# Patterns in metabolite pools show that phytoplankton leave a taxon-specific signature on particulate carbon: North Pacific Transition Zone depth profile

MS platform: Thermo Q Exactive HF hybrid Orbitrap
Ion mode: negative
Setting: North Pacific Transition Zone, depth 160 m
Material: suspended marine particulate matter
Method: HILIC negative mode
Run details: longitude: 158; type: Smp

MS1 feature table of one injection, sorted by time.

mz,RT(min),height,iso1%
122.035,18.79,3.3e5,-
65.013,18.79,3.2e5,-
124.051,18.79,2.3e5,-
82.040,18.79,2.2e5,-
159.067,18.79,1.7e5,-
172.976,18.80,1.3e5,-
208.950,18.82,8.8e4,-
158.008,18.85,1.3e5,-
223.798,18.85,9.4e4,-
60.974,18.87,1.8e5,-
161.979,18.87,1.5e5,-
93.960,18.87,1.4e5,-
130.983,18.88,1.6e5,-
226.054,18.88,9.3e4,-
149.962,18.91,1.0e5,-
216.830,18.94,1.5e5,-
134.985,18.94,1.4e5,-
134.960,18.94,9.0e4,-
184.007,18.94,8.2e4,-
61.998,18.95,2.4e5,-
108.019,18.95,1.8e5,-
227.567,18.97,2.1e5,-
61.009,19.00,1.7e5,-
149.962,19.00,1.3e5,-
61.008,19.02,2.2e5,-
60.979,19.02,1.7e5,-
117.018,19.02,1.3e5,-
150.959,19.04,1.1e5,-
194.970,19.06,1.0e5,-
114.019,19.07,1.1e5,-
150.067,19.09,1.9e5,-
302.036,19.10,9.5e4,-
88.003,19.10,8.9e4,-
112.998,19.12,1.1e5,-
227.570,19.16,2.5e5,-
116.906,19.18,1.1e5,-
157.051,19.22,1.7e5,-
83.993,19.24,1.5e5,-
158.963,19.24,1.1e5,-
171.067,19.25,2.4e5,-
130.040,19.25,2.1e5,-
82.040,19.25,1.6e5,-
283.265,19.27,1.4e5,-
117.018,19.28,1.3e5,-
150.959,19.28,1.2e5,-
61.027,19.30,3.6e5,-
131.035,19.31,2.0e5,-
194.970,19.31,1.1e5,-
129.055,19.33,1.5e5,-
107.933,19.33,1.5e5,-
60.979,19.34,1.7e5,-
226.054,19.34,1.3e5,-
61.005,19.36,1.9e5,-
96.008,19.36,1.2e5,-
187.959,19.36,8.4e4,-
134.960,19.37,1.0e5,-
60.975,19.40,1.8e5,-
283.265,19.40,9.9e4,-
216.830,19.40,7.0e4,-
61.018,19.42,4.1e5,-
238.892,19.42,3.1e5,-
120.954,19.42,1.1e5,-
60.974,19.43,2.0e5,-
138.066,19.43,1.0e5,-
227.568,19.45,2.2e5,-
60.957,19.46,3.8e5,-
134.986,19.46,1.2e5,-
311.399,19.46,1.2e5,-
118.941,19.46,1.1e5,-
157.051,19.46,9.8e4,-
150.959,19.54,1.0e5,-
159.067,19.55,1.3e5,-
143.071,19.55,9.1e4,-
82.029,19.58,3.9e5,-
108.019,19.58,2.1e5,-
124.051,19.58,1.8e5,-
97.040,19.58,1.7e5,-
186.078,19.58,1.4e5,-
76.997,19.58,1.2e5,-
158.008,19.58,7.8e4,-
61.036,19.60,3.3e5,-
100.039,19.60,7.9e4,-
227.571,19.63,1.8e5,-
61.027,19.64,3.2e5,-
218.970,19.67,1.1e5,-
117.018,19.69,1.4e5,-
311.897,19.69,9.2e4,-
172.976,19.72,1.4e5,-
152.947,19.72,1.2e5,-
255.923,19.72,8.8e4,-
60.957,19.73,3.1e5,-
121.040,19.73,1.2e5,-
61.027,19.75,3.9e5,-
107.043,19.75,1.8e5,-
93.008,19.75,1.1e5,-
83.993,19.76,1.6e5,-
129.091,19.79,1.4e5,-
175.062,19.82,2.3e5,-
74.024,19.82,1.4e5,-
93.960,19.82,8.7e4,-
